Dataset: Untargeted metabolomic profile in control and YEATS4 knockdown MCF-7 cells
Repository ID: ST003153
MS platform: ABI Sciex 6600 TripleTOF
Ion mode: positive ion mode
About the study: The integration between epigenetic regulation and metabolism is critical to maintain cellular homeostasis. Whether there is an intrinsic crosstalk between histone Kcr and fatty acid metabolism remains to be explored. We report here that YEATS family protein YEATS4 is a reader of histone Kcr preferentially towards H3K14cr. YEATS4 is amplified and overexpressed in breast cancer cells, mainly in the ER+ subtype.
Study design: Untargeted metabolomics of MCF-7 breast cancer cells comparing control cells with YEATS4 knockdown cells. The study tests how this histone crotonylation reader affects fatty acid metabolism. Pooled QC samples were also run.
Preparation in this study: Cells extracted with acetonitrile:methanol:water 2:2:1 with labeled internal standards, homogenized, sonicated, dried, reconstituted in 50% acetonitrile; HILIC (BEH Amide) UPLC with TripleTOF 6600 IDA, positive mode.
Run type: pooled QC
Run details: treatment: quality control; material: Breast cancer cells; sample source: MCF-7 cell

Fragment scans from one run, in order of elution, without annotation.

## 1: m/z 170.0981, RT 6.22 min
<peaks>
56.0503 | 21
68.0533 | 11
81.0465 | 17
82.0554 | 9
83.0617 | 91
93.0473 | 29
95.0631 | 11
96.0701 | 40
97.0797 | 16
109.0787 | 19
110.0732 | 71
124.0890 | 100
</peaks>

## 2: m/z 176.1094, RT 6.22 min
<peaks>
70.0667 | 100
113.0732 | 13
</peaks>

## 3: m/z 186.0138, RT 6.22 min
<peaks>
56.9652 | 6
70.0679 | 100
113.0717 | 12
121.9969 | 5
</peaks>

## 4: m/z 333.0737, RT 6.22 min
<peaks>
121.9954 | 5
140.0034 | 23
168.0010 | 37
186.0122 | 100
204.0320 | 6
315.0618 | 5
</peaks>

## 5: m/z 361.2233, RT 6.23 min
<peaks>
60.0490 | 20
74.0630 | 52
84.0805 | 66
101.1100 | 27
120.0859 | 20
129.1045 | 100
130.0868 | 45
147.1172 | 55
167.9974 | 20
170.0034 | 27
186.0161 | 82
197.0980 | 20
214.0158 | 65
230.1565 | 34
231.1383 | 20
248.1685 | 57
262.1644 | 27
361.2213 | 42
</peaks>

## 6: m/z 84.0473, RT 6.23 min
<peaks>
41.0397 | 22
42.0360 | 8
44.0160 | 7
55.0208 | 8
56.0513 | 100
84.0495 | 25
</peaks>

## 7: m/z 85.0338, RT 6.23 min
<peaks>
40.0278 | 52
40.9236 | 9
41.0460 | 10
42.0351 | 31
43.0046 | 10
44.0169 | 10
45.0118 | 9
46.9413 | 9
47.0415 | 9
49.9250 | 9
51.0394 | 9
51.9024 | 9
54.8979 | 9
55.0271 | 9
56.0524 | 21
57.0532 | 100
62.9707 | 10
67.0162 | 10
</peaks>

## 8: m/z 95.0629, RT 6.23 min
<peaks>
40.9048 | 43
41.0397 | 50
41.9486 | 43
43.9163 | 43
50.0532 | 43
52.9618 | 43
54.0391 | 100
54.9343 | 43
56.0503 | 43
57.0288 | 50
58.0629 | 50
58.9638 | 43
59.8879 | 43
64.0313 | 43
64.9511 | 43
67.9339 | 50
68.0486 | 100
95.0617 | 100
</peaks>

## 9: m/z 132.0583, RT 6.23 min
<peaks>
41.0388 | 33
42.0360 | 7
43.0314 | 7
43.9200 | 7
44.0505 | 47
55.0187 | 7
56.0492 | 37
58.0683 | 10
68.0521 | 61
84.0470 | 100
86.0624 | 37
90.0568 | 10
130.0564 | 7
</peaks>

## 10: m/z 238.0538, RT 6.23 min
<peaks>
43.0175 | 6
43.9778 | 6
62.0563 | 6
64.0380 | 6
68.0510 | 6
86.0624 | 6
87.0456 | 13
109.0508 | 6
110.0378 | 6
111.9745 | 6
112.9014 | 6
115.0394 | 13
119.0793 | 6
122.0373 | 6
125.0788 | 6
126.0599 | 6
134.0533 | 6
195.0102 | 100
</peaks>

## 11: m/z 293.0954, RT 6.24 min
<peaks>
58.0662 | 22
70.0667 | 11
84.0495 | 11
110.0732 | 17
112.0414 | 6
116.8538 | 6
119.9042 | 6
123.0688 | 6
126.8659 | 6
127.9192 | 6
128.9034 | 6
130.0515 | 53
133.8972 | 6
136.0852 | 6
147.0865 | 22
170.0840 | 11
240.9098 | 11
293.0952 | 100
</peaks>

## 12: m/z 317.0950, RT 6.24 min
<peaks>
68.0510 | 11
72.0844 | 11
84.0830 | 28
114.0587 | 17
124.0264 | 28
129.1077 | 100
130.0948 | 17
143.1185 | 17
147.1172 | 32
163.0739 | 17
189.0588 | 81
204.1384 | 28
207.0704 | 17
235.0605 | 93
253.0810 | 28
281.0684 | 22
293.0927 | 17
299.0876 | 17
</peaks>

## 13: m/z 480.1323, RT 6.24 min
<peaks>
168.0028 | 6
186.0180 | 26
258.1161 | 4
270.0298 | 4
297.0591 | 4
298.0337 | 4
315.0593 | 70
332.0891 | 4
333.0732 | 100
</peaks>

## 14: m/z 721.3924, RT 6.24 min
<peaks>
315.0618 | 1
333.0835 | 1
398.2278 | 1
588.3068 | 1
703.3890 | 1
719.1683 | 1
721.3899 | 100
</peaks>

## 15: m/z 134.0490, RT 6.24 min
<peaks>
40.0625 | 43
41.9669 | 43
42.9752 | 43
43.9080 | 43
49.9539 | 43
51.0786 | 43
51.9511 | 43
52.9046 | 43
53.9968 | 43
54.9615 | 43
56.0388 | 50
62.9608 | 50
75.0131 | 50
81.9257 | 50
92.0834 | 50
97.8666 | 50
116.0456 | 50
129.8739 | 100
</peaks>

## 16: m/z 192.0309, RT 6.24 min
<peaks>
42.0361 | 67
57.9902 | 33
58.9963 | 67
62.9842 | 33
73.0146 | 33
84.0484 | 100
86.9880 | 33
100.0306 | 67
101.0084 | 33
116.1016 | 33
118.1412 | 33
131.0505 | 33
131.9724 | 29
132.8764 | 29
147.0049 | 33
148.0547 | 33
178.1037 | 33
185.9492 | 33
</peaks>

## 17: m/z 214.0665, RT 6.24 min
<peaks>
54.9740 | 50
70.0680 | 100
71.0762 | 50
78.1006 | 50
94.0519 | 50
98.0933 | 50
100.0531 | 50
108.0669 | 50
109.0730 | 50
110.0674 | 50
111.0797 | 50
133.9884 | 50
156.8374 | 50
168.0851 | 50
177.1391 | 50
179.1687 | 50
187.0336 | 50
195.9733 | 50
</peaks>

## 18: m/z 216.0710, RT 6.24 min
<peaks>
40.9615 | 6
44.0506 | 100
98.9862 | 7
</peaks>

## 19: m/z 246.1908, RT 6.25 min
<peaks>
84.0819 | 100
140.0069 | 10
</peaks>

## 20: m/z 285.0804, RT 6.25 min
<peaks>
56.9674 | 33
70.0727 | 33
73.9954 | 33
83.0656 | 33
84.0844 | 67
98.0488 | 33
102.0478 | 33
104.9977 | 33
110.0748 | 67
121.0412 | 67
125.0067 | 33
127.9225 | 33
138.1060 | 67
156.0306 | 100
168.0104 | 67
170.0439 | 100
186.0202 | 67
188.1134 | 67
</peaks>

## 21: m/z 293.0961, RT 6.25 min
<peaks>
58.0662 | 100
84.0458 | 92
101.0720 | 9
110.0733 | 36
113.8518 | 9
119.0319 | 9
120.1276 | 9
124.0860 | 9
126.0475 | 9
126.8376 | 9
130.0517 | 76
147.0782 | 36
151.0555 | 18
161.0952 | 18
170.0879 | 18
199.0703 | 18
203.0599 | 18
293.0932 | 75
</peaks>

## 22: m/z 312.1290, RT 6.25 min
<peaks>
87.0011 | 7
97.0300 | 14
110.0733 | 14
123.9170 | 7
128.1086 | 7
133.0985 | 7
138.0482 | 7
144.0685 | 7
146.1355 | 7
147.0697 | 7
150.0381 | 7
152.0364 | 14
162.0814 | 14
183.0838 | 27
219.0891 | 20
267.1029 | 100
295.1056 | 14
312.1256 | 27
</peaks>

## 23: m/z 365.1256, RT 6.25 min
<peaks>
58.9941 | 8
76.0219 | 80
84.0432 | 15
116.0184 | 19
130.0549 | 15
133.0466 | 94
142.0363 | 8
144.0213 | 15
145.0688 | 8
162.0277 | 99
179.0521 | 100
203.0619 | 11
218.0730 | 11
233.0742 | 11
236.0768 | 11
245.0703 | 11
290.0886 | 15
347.1072 | 11
</peaks>

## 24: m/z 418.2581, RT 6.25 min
<peaks>
57.0576 | 5
60.0469 | 5
72.0845 | 7
76.0268 | 5
92.9295 | 5
105.0668 | 5
116.0759 | 5
133.0450 | 7
142.0380 | 5
162.0223 | 5
175.1117 | 13
209.1082 | 7
227.1180 | 24
244.1537 | 9
314.1948 | 9
326.1897 | 9
365.1160 | 11
418.2600 | 100
</peaks>

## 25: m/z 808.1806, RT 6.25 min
<peaks>
92.8970 | 11
173.0831 | 5
173.7938 | 5
175.0206 | 5
203.9520 | 5
227.1223 | 11
250.0965 | 21
401.2208 | 11
418.2543 | 27
450.0292 | 11
461.1006 | 100
557.1163 | 11
559.0784 | 16
655.1081 | 11
673.1184 | 11
677.3802 | 11
742.9329 | 11
808.1851 | 91
</peaks>

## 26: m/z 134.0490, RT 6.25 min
<peaks>
40.0029 | 43
41.9887 | 43
43.0204 | 100
44.0375 | 50
45.0364 | 43
47.0002 | 43
47.9559 | 43
48.0786 | 43
50.9983 | 43
53.8936 | 43
54.8959 | 43
56.8953 | 43
57.0332 | 43
59.0135 | 43
64.9308 | 100
90.0836 | 50
100.0868 | 50
122.1602 | 50
</peaks>

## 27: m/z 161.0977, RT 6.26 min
<peaks>
41.0407 | 50
42.0352 | 100
43.0167 | 50
51.0435 | 50
55.0563 | 100
56.0588 | 100
58.0684 | 50
59.0524 | 50
60.0371 | 50
68.0499 | 100
70.0715 | 50
79.0324 | 100
80.0313 | 50
84.0458 | 50
96.0124 | 50
101.0777 | 50
102.0663 | 100
103.9347 | 50
</peaks>

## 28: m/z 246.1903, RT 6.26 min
<peaks>
84.0832 | 100
130.0886 | 5
140.0052 | 6
</peaks>

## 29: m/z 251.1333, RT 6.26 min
<peaks>
56.0556 | 13
59.0503 | 13
68.0511 | 20
69.0377 | 13
70.0656 | 13
72.0821 | 13
76.0219 | 13
84.0471 | 83
85.0369 | 13
86.0599 | 13
87.0457 | 20
98.0613 | 20
114.0573 | 27
130.0501 | 100
152.0763 | 27
196.9780 | 27
216.0956 | 20
223.9879 | 58
</peaks>

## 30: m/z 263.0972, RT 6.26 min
<peaks>
42.0343 | 7
43.0176 | 7
60.0458 | 100
70.0292 | 7
74.0232 | 37
84.0471 | 7
85.0291 | 20
86.0351 | 7
88.0424 | 27
102.0549 | 70
112.0401 | 10
116.0380 | 10
130.0533 | 7
134.0438 | 14
170.0916 | 7
203.0719 | 7
</peaks>

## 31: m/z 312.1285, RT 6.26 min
<peaks>
58.0673 | 8
58.9607 | 8
60.0458 | 16
62.9831 | 8
71.0016 | 8
79.9672 | 8
101.9215 | 16
112.0416 | 16
133.1001 | 16
149.0259 | 16
152.0364 | 23
162.0814 | 16
183.0762 | 23
210.0746 | 16
219.0891 | 23
267.1029 | 100
294.1142 | 23
295.1008 | 23
</peaks>

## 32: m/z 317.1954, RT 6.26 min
<peaks>
84.0819 | 53
86.0638 | 26
101.1087 | 9
114.0588 | 25
129.1079 | 100
130.0902 | 28
147.1174 | 34
163.0795 | 12
170.0366 | 9
186.1313 | 12
187.1143 | 9
189.0629 | 17
203.1560 | 9
204.1427 | 36
207.0707 | 9
235.0630 | 21
253.0724 | 12
299.0783 | 9
</peaks>

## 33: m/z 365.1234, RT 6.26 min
<peaks>
58.9984 | 1
76.0231 | 10
84.0471 | 4
116.0290 | 1
129.1047 | 1
130.0501 | 2
133.0466 | 8
142.0380 | 1
144.0128 | 2
153.0727 | 2
162.0259 | 11
179.0540 | 14
203.0538 | 4
236.0790 | 3
245.0681 | 2
305.0895 | 4
347.1072 | 4
365.1187 | 100
</peaks>

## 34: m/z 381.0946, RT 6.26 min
<peaks>
70.0691 | 13
76.0219 | 19
110.0718 | 13
123.1157 | 6
126.0585 | 6
131.0553 | 6
134.0031 | 6
146.1372 | 6
152.9980 | 6
156.0639 | 6
162.0098 | 6
168.0085 | 13
169.1033 | 13
182.0262 | 13
196.0147 | 19
347.1124 | 13
365.1106 | 100
381.0988 | 19
</peaks>

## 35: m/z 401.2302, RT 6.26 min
<peaks>
70.0668 | 14
86.1029 | 9
102.0663 | 9
112.0937 | 14
115.0893 | 9
116.0744 | 29
130.0581 | 14
140.0867 | 9
158.1019 | 9
251.1244 | 9
252.1120 | 9
255.1559 | 37
256.1491 | 9
258.1571 | 14
265.9810 | 9
286.1597 | 28
304.1746 | 33
401.2292 | 100
</peaks>

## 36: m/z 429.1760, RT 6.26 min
<peaks>
112.0416 | 3
116.0774 | 3
123.0565 | 16
155.0473 | 4
166.0143 | 3
192.0817 | 4
209.0594 | 4
225.1083 | 4
226.0772 | 4
227.0735 | 3
238.0871 | 3
243.1030 | 7
260.0324 | 4
292.0931 | 3
309.1285 | 23
358.1354 | 15
411.1567 | 4
429.1805 | 100
</peaks>

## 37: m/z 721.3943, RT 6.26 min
<peaks>
429.1688 | 1
616.3471 | 1
703.3789 | 1
719.1581 | 1
721.3947 | 100
</peaks>

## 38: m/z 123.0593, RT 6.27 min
<peaks>
40.0198 | 7
41.0271 | 27
42.0351 | 95
44.0039 | 7
53.0396 | 13
55.9630 | 7
63.0924 | 7
67.9305 | 7
68.0336 | 7
78.0372 | 55
79.0448 | 7
80.0514 | 100
80.9061 | 7
81.0997 | 7
82.0606 | 7
94.0655 | 7
96.0468 | 7
123.0611 | 27
</peaks>

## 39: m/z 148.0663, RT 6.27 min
<peaks>
41.0397 | 9
56.0514 | 28
84.0470 | 100
</peaks>

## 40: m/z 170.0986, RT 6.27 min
<peaks>
56.0503 | 25
68.0510 | 5
81.0453 | 11
83.0630 | 27
84.0470 | 100
95.0618 | 6
96.0716 | 20
97.0784 | 8
109.0787 | 10
124.0906 | 60
</peaks>

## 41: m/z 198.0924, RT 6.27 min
<peaks>
44.0337 | 7
54.9875 | 13
56.0503 | 13
68.0545 | 13
70.9246 | 7
71.9473 | 7
81.0478 | 26
82.0682 | 7
83.0656 | 40
89.0143 | 7
95.0645 | 7
96.0702 | 54
97.0811 | 20
98.9791 | 41
109.0787 | 13
124.0922 | 100
126.0442 | 13
153.0674 | 20
</peaks>

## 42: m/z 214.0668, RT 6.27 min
<peaks>
46.0597 | 100
70.0679 | 100
71.0714 | 50
77.0509 | 50
79.8867 | 50
84.0431 | 50
98.0849 | 50
108.0742 | 50
110.0747 | 100
115.0635 | 50
117.0773 | 50
118.8387 | 50
123.0876 | 50
131.0118 | 50
139.9835 | 50
141.1532 | 50
161.8005 | 100
168.0849 | 50
</peaks>

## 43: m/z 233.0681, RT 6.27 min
<peaks>
56.0535 | 33
58.0662 | 33
58.9973 | 67
70.0656 | 100
73.0133 | 33
76.0243 | 100
80.0539 | 33
83.0630 | 100
84.0457 | 67
85.0291 | 33
86.0272 | 33
88.8883 | 33
95.8912 | 33
98.0083 | 33
98.8519 | 33
99.0560 | 67
112.0742 | 33
115.0862 | 33
</peaks>

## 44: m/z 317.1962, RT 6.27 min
<peaks>
70.0679 | 8
84.0818 | 66
86.0637 | 26
101.1129 | 8
114.0602 | 25
129.1062 | 100
130.0901 | 39
147.1139 | 24
153.0691 | 8
169.1013 | 19
186.1293 | 14
187.1219 | 8
189.0570 | 11
196.0755 | 8
204.1405 | 34
235.0671 | 23
275.1812 | 11
317.1960 | 11
</peaks>

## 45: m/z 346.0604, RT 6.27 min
<peaks>
70.0656 | 25
84.0818 | 25
86.0598 | 38
98.9875 | 100
129.1078 | 25
173.0108 | 51
174.9981 | 25
181.0338 | 25
186.1312 | 25
199.9794 | 25
204.1526 | 25
209.0125 | 25
217.0054 | 25
227.0204 | 51
238.0435 | 25
283.0157 | 25
301.0328 | 25
312.0658 | 25
</peaks>

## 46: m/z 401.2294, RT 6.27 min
<peaks>
60.0425 | 8
70.0667 | 19
102.0534 | 8
112.0430 | 12
113.0733 | 8
115.0892 | 8
116.0728 | 22
130.0580 | 8
140.0866 | 16
227.1178 | 8
251.1286 | 12
255.1557 | 19
256.1444 | 12
258.1637 | 16
286.1642 | 31
304.1743 | 23
383.2249 | 12
401.2261 | 100
</peaks>

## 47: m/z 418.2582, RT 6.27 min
<peaks>
60.0458 | 7
70.0679 | 4
72.0832 | 9
105.0696 | 4
112.0891 | 4
113.0748 | 4
175.1264 | 4
185.0992 | 4
202.1235 | 4
211.1595 | 4
218.1538 | 4
227.1178 | 39
244.1535 | 7
247.1447 | 4
286.1618 | 4
314.1920 | 7
388.2512 | 7
418.2597 | 100
</peaks>

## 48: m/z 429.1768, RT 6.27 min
<peaks>
123.0564 | 16
143.0362 | 6
145.9944 | 2
220.0802 | 4
225.0912 | 4
226.0833 | 6
227.1157 | 4
243.0984 | 16
309.1258 | 17
311.1726 | 4
312.1278 | 4
339.1592 | 4
340.1356 | 4
358.1351 | 23
411.1421 | 4
412.1572 | 4
418.2683 | 10
429.1743 | 100
</peaks>

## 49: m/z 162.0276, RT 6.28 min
<peaks>
41.0415 | 10
43.0203 | 54
44.9053 | 5
57.0395 | 20
58.0673 | 20
59.0750 | 15
60.0817 | 94
61.0299 | 10
83.0066 | 5
85.0291 | 76
86.9958 | 5
90.0395 | 5
102.0946 | 69
103.0454 | 100
117.0058 | 5
118.0266 | 5
139.0572 | 5
150.1465 | 5
</peaks>

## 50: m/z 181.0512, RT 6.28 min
<peaks>
54.9864 | 7
71.9544 | 5
98.9763 | 100
</peaks>

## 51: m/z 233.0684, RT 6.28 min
<peaks>
50.9983 | 8
56.0503 | 8
58.0715 | 8
58.9951 | 17
76.0243 | 100
83.0617 | 25
84.0457 | 87
86.0090 | 17
98.9763 | 42
102.0591 | 17
104.0765 | 17
108.9613 | 17
124.0249 | 17
141.0530 | 25
142.0328 | 17
153.0743 | 17
170.0346 | 25
187.0642 | 42
</peaks>

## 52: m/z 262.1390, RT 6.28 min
<peaks>
60.0817 | 15
85.0316 | 100
101.0253 | 5
103.0439 | 6
144.1072 | 8
262.1418 | 4
</peaks>

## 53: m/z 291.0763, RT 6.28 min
<peaks>
58.0673 | 68
59.0696 | 36
74.0243 | 18
84.0470 | 18
85.0316 | 84
116.0213 | 100
125.0789 | 18
130.0548 | 36
142.0362 | 67
144.0144 | 27
161.0969 | 18
162.0276 | 27
171.0845 | 18
186.0123 | 27
187.0623 | 18
188.0631 | 18
216.0603 | 18
245.0767 | 27
</peaks>

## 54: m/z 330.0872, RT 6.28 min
<peaks>
98.0236 | 10
151.0519 | 6
152.0363 | 28
184.0090 | 9
201.0381 | 70
205.0632 | 8
237.0385 | 15
251.0730 | 7
255.0502 | 15
256.0297 | 17
267.0568 | 7
273.0661 | 12
278.0843 | 10
279.0694 | 8
285.0622 | 100
312.0757 | 28
313.0571 | 39
330.0844 | 77
</peaks>

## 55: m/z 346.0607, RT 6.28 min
<peaks>
70.0656 | 22
98.9861 | 56
152.0346 | 37
173.0127 | 74
181.0395 | 30
183.0133 | 22
193.0410 | 30
199.9754 | 37
201.0321 | 50
205.0693 | 22
217.0033 | 41
227.0268 | 30
255.0502 | 30
283.0157 | 30
285.0645 | 70
312.0782 | 55
313.0522 | 65
330.0895 | 100
</peaks>

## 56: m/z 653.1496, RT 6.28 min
<peaks>
346.0551 | 100
524.0938 | 10
635.1401 | 14
653.1450 | 82
</peaks>

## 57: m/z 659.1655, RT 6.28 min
<peaks>
330.0819 | 7
346.0525 | 10
352.0679 | 100
653.1486 | 12
</peaks>

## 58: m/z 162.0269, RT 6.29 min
<peaks>
41.0433 | 5
43.0185 | 95
43.9313 | 4
44.0524 | 15
45.0571 | 5
52.0231 | 5
57.0342 | 20
58.0716 | 5
58.9973 | 20
60.0839 | 94
67.0381 | 5
78.9899 | 5
85.0304 | 60
95.1290 | 5
102.0947 | 41
103.0440 | 100
129.1701 | 5
156.0428 | 5
</peaks>

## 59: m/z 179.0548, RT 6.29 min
<peaks>
57.9859 | 6
58.9973 | 100
76.0231 | 89
86.9933 | 9
95.0659 | 6
96.0482 | 6
97.0438 | 6
103.0440 | 9
110.0762 | 9
116.0168 | 9
131.9675 | 6
</peaks>

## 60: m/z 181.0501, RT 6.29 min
<peaks>
54.9865 | 15
98.9777 | 100
</peaks>

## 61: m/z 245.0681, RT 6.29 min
<peaks>
45.0401 | 8
56.0514 | 8
58.9973 | 15
68.0534 | 8
70.0644 | 23
77.8971 | 8
80.0527 | 23
84.0483 | 23
85.0511 | 8
86.0612 | 8
86.9828 | 8
88.0266 | 8
98.9791 | 38
102.9698 | 15
106.0168 | 8
114.0408 | 38
116.0744 | 15
142.0346 | 100
</peaks>

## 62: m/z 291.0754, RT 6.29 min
<peaks>
58.0673 | 16
59.0708 | 19
76.0415 | 8
83.0554 | 8
84.0458 | 12
88.0240 | 8
102.0634 | 8
114.0438 | 8
116.0183 | 100
130.0517 | 12
142.0363 | 43
144.0145 | 16
162.0295 | 23
170.0329 | 8
187.0681 | 8
188.0671 | 12
199.0624 | 8
245.0680 | 21
</peaks>

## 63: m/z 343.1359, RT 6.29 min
<peaks>
57.0491 | 20
61.0288 | 40
70.0656 | 40
78.0174 | 80
79.0236 | 40
84.0496 | 60
85.0317 | 100
91.0411 | 100
97.0286 | 40
127.0434 | 40
131.0553 | 60
142.0446 | 40
145.0569 | 60
147.0117 | 60
150.1069 | 60
164.0266 | 60
181.0623 | 40
240.2409 | 40
</peaks>

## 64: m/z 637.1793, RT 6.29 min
<peaks>
179.0539 | 5
308.1039 | 36
330.0872 | 100
637.1715 | 4
</peaks>

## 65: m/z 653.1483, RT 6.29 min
<peaks>
330.0898 | 14
346.0527 | 95
524.0974 | 7
601.1459 | 4
635.1404 | 18
653.1562 | 100
</peaks>

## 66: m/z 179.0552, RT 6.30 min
<peaks>
44.0524 | 6
57.9913 | 6
58.9963 | 74
76.0243 | 100
86.9933 | 9
88.0213 | 6
116.0214 | 9
</peaks>

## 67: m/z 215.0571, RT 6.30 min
<peaks>
48.9606 | 50
54.0236 | 50
58.0705 | 50
58.9963 | 50
70.0691 | 50
72.0714 | 50
76.0231 | 50
86.0064 | 50
95.9229 | 50
98.9903 | 50
115.0923 | 50
124.0234 | 100
126.0143 | 50
131.1454 | 43
132.9801 | 43
134.1577 | 43
141.0631 | 50
201.9399 | 100
</peaks>

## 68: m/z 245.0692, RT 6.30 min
<peaks>
70.0715 | 6
74.0062 | 6
80.0527 | 23
82.0339 | 6
84.0458 | 11
86.0612 | 6
86.9933 | 6
96.0454 | 6
99.0630 | 6
100.9971 | 6
102.9741 | 6
108.0465 | 17
114.0393 | 23
115.8625 | 6
116.0728 | 11
116.8357 | 6
121.0845 | 6
142.0346 | 100
</peaks>

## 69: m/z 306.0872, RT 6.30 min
<peaks>
76.0415 | 40
84.0483 | 20
85.0408 | 25
92.0200 | 17
102.0038 | 10
112.0416 | 17
116.0183 | 13
129.0695 | 17
130.0549 | 100
131.0521 | 33
140.0168 | 13
160.0107 | 10
177.0362 | 82
181.0699 | 13
185.0381 | 13
186.0259 | 46
243.0481 | 17
288.0671 | 13
</peaks>

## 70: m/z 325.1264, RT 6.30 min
<peaks>
57.0862 | 25
74.0074 | 25
76.0403 | 50
81.0744 | 25
84.0483 | 50
85.0330 | 25
86.0846 | 25
100.9265 | 25
112.0386 | 50
113.0360 | 25
118.9567 | 25
130.0565 | 100
131.0489 | 50
133.0563 | 50
177.0418 | 50
179.0408 | 100
181.0699 | 50
243.0613 | 50
</peaks>

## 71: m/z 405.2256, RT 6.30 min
<peaks>
70.0668 | 74
74.0606 | 12
76.0256 | 6
112.0907 | 9
130.0517 | 9
144.0836 | 9
158.0983 | 14
162.0241 | 9
175.1228 | 24
179.0539 | 31
213.0939 | 14
233.0655 | 25
245.1318 | 12
259.1470 | 29
308.1014 | 14
352.1815 | 9
387.2164 | 12
405.2252 | 100
</peaks>

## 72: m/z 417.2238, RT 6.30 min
<peaks>
46.0674 | 15
70.0668 | 15
72.0833 | 6
88.0912 | 6
115.0923 | 6
116.0728 | 11
141.1082 | 6
158.0948 | 8
203.1560 | 33
215.0762 | 11
231.1087 | 8
255.1177 | 6
273.1336 | 11
330.1459 | 8
354.1624 | 6
399.2217 | 8
405.2252 | 11
417.2230 | 100
</peaks>

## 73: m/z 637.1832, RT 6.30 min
<peaks>
179.0558 | 8
308.1039 | 39
330.0872 | 100
637.1857 | 7
</peaks>

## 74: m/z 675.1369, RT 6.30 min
<peaks>
312.0808 | 4
330.0872 | 54
330.3656 | 4
351.2090 | 4
368.0381 | 100
472.2851 | 4
520.1026 | 4
546.1018 | 4
573.3441 | 4
637.1786 | 6
657.1202 | 8
675.1324 | 80
</peaks>
